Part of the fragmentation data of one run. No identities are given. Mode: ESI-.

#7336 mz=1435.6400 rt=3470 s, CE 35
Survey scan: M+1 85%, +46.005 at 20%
1393.538:999 1247.592:857 1187.620:700 1375.550:679 1289.554:559 1229.502:519 877.480:502 1205.572:501 1169.512:342 1417.567:325 1273.635:290 919.377:212 1331.335:194 1093.582:188 817.410:176 1043.537:165 1025.454:165 1075.266:163 923.486:132 1067.569:120 1271.495:118 1033.280:110 961.283:106 1151.470:100 881.472:92 967.171:85 1211.456:80 1009.477:80 1085.339:75 863.639:68 1051.478:65 859.444:64 835.499:61 1007.470:55 845.520:51 827.646:49

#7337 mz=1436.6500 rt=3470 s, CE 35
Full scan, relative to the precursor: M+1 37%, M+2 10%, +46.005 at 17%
1393.525:999 1247.538:962 1229.468:758 1417.423:707 1187.518:649 1289.546:576 1169.497:452 877.393:448 1375.597:424 919.406:383 1205.548:342 1394.673:332 1376.487:327 1273.467:320 1230.574:301 1075.359:285 1271.468:215 1093.476:190 1248.552:188 923.450:179 1290.523:168 1211.333:158 1025.520:155 1188.615:149 1331.344:143 1067.432:128 1009.427:126 817.440:125 1206.566:125 878.617:120 1085.529:118 1151.606:117 863.477:110 1418.458:107 1274.536:105 1043.631:94

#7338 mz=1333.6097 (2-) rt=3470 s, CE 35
1231.580:999 1435.605:699 1477.467:181 1189.522:135 1393.673:50 1273.356:48 1127.503:36 1373.357:35 1169.302:22 1290.610:15 1232.788:12 1291.567:11

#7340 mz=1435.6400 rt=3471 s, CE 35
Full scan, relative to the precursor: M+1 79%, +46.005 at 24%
1247.481:999 1393.597:946 1289.431:670 1187.560:582 1375.511:560 1229.406:542 1205.454:431 1169.564:298 1417.520:276 1075.267:234 1093.593:219 1331.390:217 877.391:201 1273.599:162 919.339:154 817.442:125 1025.531:109 1043.507:108 781.408:100 961.419:100 1271.444:92 859.425:92 1211.421:86 1067.711:75 1009.438:73 1007.294:73 1061.690:71 923.456:67 1085.392:67 1033.439:65 1151.594:62 863.507:56 967.625:54 881.450:51 809.490:48 1213.578:42

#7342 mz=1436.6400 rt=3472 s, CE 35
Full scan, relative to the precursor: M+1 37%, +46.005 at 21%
1393.527:999 1247.493:948 1229.470:681 1375.578:672 1289.487:614 1187.523:579 877.501:468 1417.486:467 1205.479:405 919.300:368 1169.431:337 1093.463:319 1273.557:307 1248.511:286 1394.668:278 1418.556:238 1025.546:198 1290.508:172 1075.121:153 1211.563:142 1271.433:135 1151.531:133 1332.400:131 923.575:126 1331.470:125 1376.784:124 1188.559:122 1043.525:119 1272.615:117 1085.496:116 1230.542:109 1206.654:108 878.701:104 1067.344:100 817.318:97 1274.570:84

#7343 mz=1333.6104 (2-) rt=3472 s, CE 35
1435.487:999 1231.461:960 1961.425:366 1189.595:183 1477.418:131 1393.290:68 1373.463:50 1273.180:50 1478.140:30 1169.517:30 1289.752:28 1273.840:25 1187.549:25 1419.660:20 1127.210:20 1291.120:15 1159.928:13 1315.607:13 1291.880:12 1459.711:12 1188.555:11 1147.644:10 1313.460:10 1314.408:10

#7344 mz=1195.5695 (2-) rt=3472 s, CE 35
1955.708:999 909.140:998 1972.403:749 1009.958:642 1920.013:591 1998.492:525 1079.579:295 1036.773:260 1771.606:235 722.156:225 1934.796:221 1691.175:172 1871.902:158 1987.128:154

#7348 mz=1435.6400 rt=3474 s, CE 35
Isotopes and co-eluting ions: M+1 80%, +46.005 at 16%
1393.542:999 1247.505:894 1375.544:719 1229.539:640 1289.447:618 1187.497:531 1417.290:351 877.548:333 1205.674:324 1169.500:320 1273.666:313 1075.369:280 1093.543:228 1271.437:217 919.410:201 1211.540:158 1043.500:149 817.505:140 1331.555:137 1151.448:119 1025.562:118 1111.534:114 1007.449:87 859.395:79 1067.530:79 781.407:78 1085.562:78 1051.390:77 881.590:73 1333.374:72 967.394:60 835.614:59 1255.642:57 809.331:54 1127.634:52 923.453:50

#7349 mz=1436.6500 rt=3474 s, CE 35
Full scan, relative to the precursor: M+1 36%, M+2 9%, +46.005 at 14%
1393.547:999 1247.468:846 1229.457:655 1289.457:642 1375.504:596 1187.590:582 1394.611:560 1205.516:469 877.479:456 1248.575:449 1169.443:378 1417.525:328 1075.420:303 919.496:298 1093.424:285 1376.476:271 1273.631:231 1290.515:212 1418.585:206 1271.456:172 1230.549:171 923.445:169 1151.511:148 781.516:148 1051.448:142 1206.741:137 1025.629:128 1188.741:116 1416.745:112 1067.484:111 1331.495:106 1211.682:106 961.312:100 817.445:98 1170.532:96 967.536:95

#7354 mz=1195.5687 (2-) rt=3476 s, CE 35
1960.190:999 1981.743:858 1956.372:268 1963.534:164 1881.685:119 1092.353:111 1004.817:51 1935.461:48 1033.546:42 1777.039:30 335.956:28 1934.519:28 1100.850:28 947.599:26 1180.578:24 1868.240:22 1968.088:20

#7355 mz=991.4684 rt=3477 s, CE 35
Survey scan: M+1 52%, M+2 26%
740.533:999 956.449:502 845.585:316 830.549:315 949.358:228 562.635:222 942.955:218 909.674:154 846.420:124 795.343:115 847.389:104 444.786:95

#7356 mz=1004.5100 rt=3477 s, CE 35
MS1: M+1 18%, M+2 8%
682.760:999 808.959:716 917.539:429 926.353:404 874.347:372 538.080:347 532.255:310 734.155:299 519.601:278 627.714:208 764.291:169 892.433:144 981.537:105 986.358:94 941.418:83

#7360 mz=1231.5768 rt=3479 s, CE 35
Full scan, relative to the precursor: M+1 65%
1190.484:999 1191.652:377 1044.562:276 1172.472:273 968.458:234 1052.395:189 1026.528:176 1027.552:130 1173.644:104 1062.566:99 1010.519:94 969.505:79 1009.495:77 864.496:77 1086.402:75 990.519:75 926.488:71 1045.691:69 1053.495:60 882.497:59 872.573:52 924.565:50 878.605:46 1043.474:46 925.594:45 828.549:43 1008.353:41 900.624:31 967.342:30 908.418:30 1087.574:26 1025.448:25 1130.723:24 871.505:24 923.735:23 1063.602:23

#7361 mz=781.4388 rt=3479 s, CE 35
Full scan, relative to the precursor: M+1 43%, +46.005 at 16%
631.500:999 473.483:654 453.420:106 587.553:105 569.543:102 649.381:65 515.554:54 543.482:52 441.522:39 541.566:35 471.470:29 513.503:25 425.421:25 737.304:22 613.537:18 457.825:14 619.525:12 249.295:12 493.578:12 489.303:10

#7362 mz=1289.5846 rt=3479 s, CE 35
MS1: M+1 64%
1247.630:999 983.431:269 1041.551:219 1025.475:183 1101.509:179 1067.530:170 1059.635:169 1246.722:123 1229.434:121 939.438:101 1109.596:97 1023.505:92 1205.756:73 1083.509:63 965.491:57 1143.481:45 1005.510:43 1077.460:37 897.612:36 879.447:35 887.522:35 861.505:33 779.511:32 923.500:31 825.574:29 1187.426:28 1119.330:27 941.485:26 981.122:23 489.391:22 982.187:22 735.524:21 893.491:20 765.424:19 843.473:18 603.505:17

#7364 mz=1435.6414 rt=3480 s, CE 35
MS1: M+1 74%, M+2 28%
1394.676:999 1248.523:874 1230.506:661 1376.520:547 1188.587:540 1290.568:519 1418.360:477 878.464:327 1170.496:262 1247.827:250 1206.620:241 1289.954:230 1274.622:215 1395.667:197 1076.494:194 1026.383:193 1332.475:193 920.378:185 1272.459:158 1152.571:146 1229.587:139 1094.522:135 1393.997:128 877.495:126 924.597:124 1377.728:121 1249.450:114 919.287:112 962.126:110 1419.381:107 1044.576:104 818.588:96 1086.493:93 968.391:92 1212.500:86 1205.533:81

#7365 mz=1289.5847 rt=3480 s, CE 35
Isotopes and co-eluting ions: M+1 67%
1247.613:999 983.437:285 1041.557:178 1059.435:173 1025.391:160 1101.575:159 1067.396:104 1109.446:88 1246.564:88 939.463:77 1229.573:75 1083.481:57 1023.579:57 1077.496:54 879.536:48 1205.508:47 897.529:43 923.466:41 1143.513:38 1119.447:36 779.461:35 887.574:33 965.302:31 941.509:29 907.469:27 981.503:26 1022.907:26 1187.673:25 1100.803:23 647.410:23 861.482:23 603.306:21 1127.571:21 765.546:19 825.414:17 1005.697:16

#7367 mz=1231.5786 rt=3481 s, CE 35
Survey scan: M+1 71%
1190.533:999 1191.608:387 1026.531:258 1172.421:258 1044.622:204 1052.522:179 1045.576:149 1043.927:146 968.477:134 1173.575:117 1010.509:98 1062.435:91 924.288:89 864.296:88 1027.585:81 1189.430:77 882.698:65 969.332:57 1025.377:56 926.498:56 967.511:55 750.515:51 1009.638:47 1086.477:47 927.638:43 872.687:43 1008.405:41 925.367:35 1148.587:34 899.619:33 1053.438:32 1068.526:28 1051.678:27 1087.294:27 809.174:27 883.516:27

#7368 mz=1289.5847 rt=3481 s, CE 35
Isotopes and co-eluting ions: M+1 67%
1247.490:999 1248.511:598 983.434:238 1041.559:166 1101.492:165 1025.488:157 1059.503:142 984.583:127 1109.559:114 1229.545:104 1102.511:85 1060.593:78 1067.792:75 1023.616:73 1083.404:72 1026.535:67 939.506:66 1042.578:64 1110.539:59 965.434:57 1024.780:54 1143.286:51 1206.493:46 923.624:45 1119.563:43 897.561:41 1077.532:38 1067.093:38 981.469:36 879.394:35 1068.599:35 1230.485:33 1205.583:32 966.359:31 603.514:30 921.406:28

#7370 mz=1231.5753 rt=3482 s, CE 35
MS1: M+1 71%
1189.550:999 1025.576:382 1171.540:307 1043.618:293 967.547:277 1051.622:138 863.511:105 1009.493:99 1061.434:88 881.439:86 923.544:81 1085.470:67 925.559:66 1007.542:63 1050.976:52 989.616:51 871.410:49 1147.643:45 719.505:40 899.500:40 907.542:35 827.495:32 877.470:30 763.540:27 949.563:27 587.467:27 991.383:25 1129.804:24 1069.541:23 1043.015:23 749.348:22 845.529:20 891.399:18 817.224:18 835.388:15 781.497:15

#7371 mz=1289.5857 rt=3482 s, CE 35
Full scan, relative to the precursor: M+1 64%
1247.705:999 1247.098:428 983.416:333 1059.531:212 1101.418:205 1041.612:190 1025.540:165 1109.495:149 1229.460:120 939.529:115 1023.493:114 1067.612:113 1205.583:99 1119.492:73 965.348:66 1077.596:64 1083.467:57 879.693:50 923.472:48 1005.594:44 897.469:42 1143.411:38 887.582:36 765.497:27 1065.510:27 861.471:27 779.574:25 905.486:24 941.430:24 1024.884:23 1204.625:22 981.427:22 807.523:21 907.451:21 843.392:19 735.627:19

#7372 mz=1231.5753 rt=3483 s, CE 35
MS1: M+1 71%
1190.584:999 1191.646:551 1026.503:497 1044.516:348 1172.567:314 1052.534:254 968.552:238 1173.668:222 1189.838:206 967.802:141 1045.669:139 1027.569:122 872.395:117 864.546:103 882.607:92 925.464:92 1062.600:90 924.496:87 1053.473:85 969.486:78 1010.544:70 878.532:65 1086.507:64 1043.584:64 1148.493:63 1070.604:62 1009.544:59 1063.527:58 749.999:56 926.413:56 1008.445:55 1061.806:52 1087.455:50 900.642:49 927.514:45 881.463:44

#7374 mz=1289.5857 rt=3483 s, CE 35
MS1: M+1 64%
1247.589:999 1248.603:583 983.561:222 1025.367:208 1059.521:167 1041.534:161 939.504:147 1101.433:147 1067.398:140 1109.479:122 1042.481:107 984.449:103 1102.508:100 1110.521:95 1229.527:92 1083.546:84 1023.425:82 1068.479:77 965.514:72 1060.651:70 1026.595:68 1205.552:65 1143.397:56 879.577:52 1077.693:51 1230.613:49 982.913:48 861.650:43 1206.680:39 1120.450:37 897.635:35 940.693:35 1024.520:34 887.519:30 981.481:29 923.369:29

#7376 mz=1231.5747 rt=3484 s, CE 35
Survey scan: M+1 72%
1189.529:999 1043.551:358 1025.494:326 967.527:262 1171.712:238 1051.588:162 881.544:108 1009.501:105 1061.684:70 925.572:69 871.486:65 923.535:65 863.450:63 1085.466:61 1129.590:57 1147.712:55 809.506:49 1171.103:44 1007.619:42 719.360:41 907.482:41 1061.073:33 877.520:32 1069.552:32 749.391:32 763.654:31 767.477:27 989.596:27 899.611:25 949.597:24 817.512:22 827.604:22 835.609:21 845.538:18 761.553:17 1050.893:16

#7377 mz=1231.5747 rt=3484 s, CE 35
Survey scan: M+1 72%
1189.539:999 1190.541:487 1025.535:351 1043.503:301 967.470:260 1171.517:244 1051.532:197 1044.612:167 1026.605:163 1172.466:149 968.508:128 1052.503:96 907.421:91 1061.658:82 925.615:78 1009.505:77 1007.501:70 863.385:67 1085.399:64 881.380:64 926.543:58 923.485:57 989.463:56 871.526:52 587.461:51 864.402:47 1008.622:46 924.549:39 763.369:39 1147.650:38 899.269:35 1086.443:34 719.363:31 877.639:31 949.521:28 990.587:27

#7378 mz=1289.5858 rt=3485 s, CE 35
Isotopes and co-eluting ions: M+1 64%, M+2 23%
1247.545:999 1248.540:559 983.470:267 1025.478:194 1101.488:181 1059.503:167 1041.558:137 1067.482:120 1109.503:116 984.526:109 939.454:96 1026.526:90 1229.546:89 1042.627:88 1102.600:78 1024.700:77 1023.534:77 1083.529:76 1060.664:75 1205.692:66 1068.604:65 897.629:61 1230.481:53 887.500:49 1077.545:49 1110.473:48 879.496:46 1119.495:44 965.327:43 1143.461:42 1084.660:38 1231.448:37 940.642:36 1005.639:33 923.619:29 941.662:28

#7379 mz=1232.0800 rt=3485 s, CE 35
1189.549:999 1043.486:371 1025.494:338 1171.500:328 1190.565:320 967.460:288 1051.598:238 1061.507:164 881.477:152 923.490:103 863.549:101 1085.404:92 1026.599:85 925.515:79 877.667:76 1172.625:74 749.554:69 989.661:58 1007.491:57 871.526:56 1069.669:53 1044.570:51 587.507:50 719.656:46 1008.703:46 949.384:45 1129.634:42 763.329:39 1067.624:36 473.404:35 631.562:31 968.558:29 907.406:28 1009.492:28 1147.427:26 827.453:25

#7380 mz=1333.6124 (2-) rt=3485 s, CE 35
1231.490:999 1232.476:428 1436.026:342 1436.752:326 1992.712:323 1435.216:299 1324.765:134 1291.266:106 1190.640:103 1027.632:92 1274.480:83 1316.544:61 1926.976:54 959.666:54 1085.585:54 615.571:51 1477.358:49 1233.455:46 1982.012:44 1994.660:42 1298.694:41 1273.794:41 1419.452:36 1146.785:34 1013.744:30 1068.642:29 1315.546:27 1217.329:26 753.716:26 1201.427:25 1212.359:23 1189.774:23 1394.477:22 1127.242:21 1144.912:20 1086.536:20

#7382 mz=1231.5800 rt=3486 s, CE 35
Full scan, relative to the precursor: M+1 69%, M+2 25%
1189.543:999 967.480:352 1043.473:323 1171.547:321 1025.509:308 1051.520:164 881.539:132 1061.566:118 923.437:90 1009.558:75 863.547:64 925.511:62 1085.482:61 1129.669:56 1147.549:55 871.549:53 989.606:51 1007.646:49 587.506:45 749.478:45 877.418:43 719.516:40 1067.440:30 907.518:29 785.596:29 949.495:26 817.575:23 763.340:21 827.520:20 1069.553:20 809.389:19 761.391:18 1103.700:17 943.344:16 569.391:16 605.479:15

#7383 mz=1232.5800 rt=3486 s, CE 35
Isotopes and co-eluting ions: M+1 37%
1189.535:999 1190.566:595 1043.512:369 1025.537:312 1171.562:252 967.391:232 1026.575:213 1051.457:207 1044.606:198 1172.510:149 881.450:142 1009.469:130 968.546:97 925.431:85 923.551:84 877.368:84 1052.162:84 1010.561:70 863.392:66 1061.483:62 924.582:61 1147.809:58 871.345:49 1007.430:48 882.569:46 989.659:46 1085.425:45 749.428:38 1052.823:38 907.696:37 1069.866:37 750.395:34 473.431:32 872.592:32 809.537:31 864.440:31

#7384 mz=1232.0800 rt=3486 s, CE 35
1189.537:999 1043.471:384 1025.468:321 967.506:262 1190.490:228 1171.560:218 1051.495:216 863.416:131 1085.335:126 881.633:103 1061.608:94 923.418:89 925.484:88 1044.595:86 968.500:81 1129.710:80 1007.500:79 1009.456:76 877.458:70 1172.722:63 1026.443:61 871.503:60 907.425:57 949.654:48 749.536:46 1067.448:42 605.459:42 1147.564:39 845.585:35 809.451:34 767.411:32 1052.720:29 1010.314:28 587.521:25 835.347:23 989.766:23

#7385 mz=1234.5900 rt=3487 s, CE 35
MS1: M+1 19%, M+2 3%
1191.569:999 1173.476:429 1027.506:350 1192.573:345 1045.519:264 1053.453:224 969.565:174 1190.544:150 925.350:117 1087.484:102 1046.497:101 1174.684:100 1044.527:95 968.487:93 883.541:86 1026.501:82 1009.620:80 1011.539:77 1063.623:68 1028.603:67 882.631:65 865.446:64 864.422:58 1054.608:46 909.447:44 991.587:41 1064.438:41 1052.484:41 879.525:40 970.601:36 926.454:33 927.543:32 1010.640:31 872.602:31 1149.764:31 1071.639:28

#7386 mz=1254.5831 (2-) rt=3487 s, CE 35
1994.268:999 1881.559:134 1163.773:126 1195.784:109 1828.126:89 1435.568:83 1174.755:80 1167.738:72 1111.589:57 917.465:57 1989.901:55 1779.140:53 539.734:52 1032.606:51 1855.468:48 1092.483:46 1223.458:42 1922.830:38 1981.255:36 1224.671:36 1523.375:35 1285.499:30 1001.429:28 897.782:27 1957.574:27 1739.042:25 1151.090:23 1233.531:21 1943.912:21 1135.478:21 1073.057:20 1998.712:18

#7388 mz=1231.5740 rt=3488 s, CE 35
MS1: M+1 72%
1189.567:999 1190.554:532 1043.581:324 1025.491:282 967.462:256 1171.540:255 1051.584:153 1172.529:136 1044.637:127 968.407:125 1026.435:123 881.519:121 1052.536:116 863.576:93 1085.419:72 882.668:66 1061.614:57 925.555:55 924.902:52 1007.475:51 1009.463:50 1129.471:50 923.365:47 719.534:46 864.552:45 1067.414:45 907.346:45 587.526:42 809.549:39 1147.475:39 827.562:35 926.468:34 989.585:33 749.533:30 871.798:30 845.688:29

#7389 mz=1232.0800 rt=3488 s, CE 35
1189.576:999 1025.492:381 1043.475:371 967.425:287 1171.466:257 1051.714:241 1190.539:209 881.507:140 1061.458:122 1009.353:102 1044.533:87 863.496:87 923.528:77 1085.181:61 907.517:59 827.372:55 749.518:50 968.414:49 1147.766:48 925.556:48 845.660:47 877.471:44 1129.750:44 1026.456:43 949.325:38 767.542:37 1085.786:35 989.571:35 1050.875:35 1172.415:35 719.496:33 899.576:33 809.462:32 587.527:30 871.445:27 625.625:26

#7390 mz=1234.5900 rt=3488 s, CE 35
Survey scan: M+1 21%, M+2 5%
1191.518:999 1192.565:297 1045.558:286 1173.583:237 1027.461:223 1053.673:148 925.400:123 969.392:108 1174.675:99 1044.749:97 1063.627:96 1172.925:86 1011.406:86 1028.494:82 1190.524:79 1026.452:70 968.533:69 1009.653:67 865.525:66 1087.564:63 883.574:59 1131.576:58 970.404:57 882.792:57 1046.654:53 926.476:48 967.621:47 1052.887:44 991.719:41 927.470:37 751.428:37 873.308:37 909.405:36 864.448:36 1051.620:35 881.744:33

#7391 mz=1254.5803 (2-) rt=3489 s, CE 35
1993.731:999 1167.317:356 1033.700:337 1236.854:288 1074.639:272 1170.512:233 1784.605:224 723.272:188 1720.775:169 1800.073:150 1211.556:144 1067.768:138 840.479:125 719.169:118 1234.289:110 1195.538:110 1983.389:107 1193.958:104 1175.860:93 1960.979:83 1928.371:81 1051.703:68 1074.002:56

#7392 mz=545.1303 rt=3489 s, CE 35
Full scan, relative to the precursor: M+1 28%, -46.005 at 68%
499.204:999 269.089:255

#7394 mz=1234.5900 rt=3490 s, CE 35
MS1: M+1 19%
1191.551:999 1173.579:377 1192.561:371 1027.520:319 1045.596:276 969.490:200 1053.511:195 1190.913:151 1026.538:116 1174.521:111 865.472:97 925.525:95 968.595:86 1028.601:80 883.576:80 1046.441:78 970.426:73 1063.608:71 1043.959:61 1010.619:55 1011.549:54 1052.595:52 1009.510:50 1044.680:47 991.707:47 882.629:46 1069.570:44 1087.518:42 1131.591:41 924.692:41 927.360:40 873.750:38 909.387:36 1054.584:36 1012.456:34 1071.533:33

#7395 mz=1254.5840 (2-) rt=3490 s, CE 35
1999.297:999 1946.267:219 817.625:217 722.277:160 966.717:143 803.486:137 1075.678:106 833.726:98 1876.107:97 1074.718:80 1050.556:65 1350.184:61 1973.727:57 1821.052:56 1138.377:53 1989.828:50 660.514:48 1857.255:45 1816.966:45 1941.109:37

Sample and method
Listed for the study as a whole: food metagenome, blank sample
Mass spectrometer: LTQ-FT (Thermo Fisher Scientific)
Sample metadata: organism: food metagenome; food: Tofu
Study: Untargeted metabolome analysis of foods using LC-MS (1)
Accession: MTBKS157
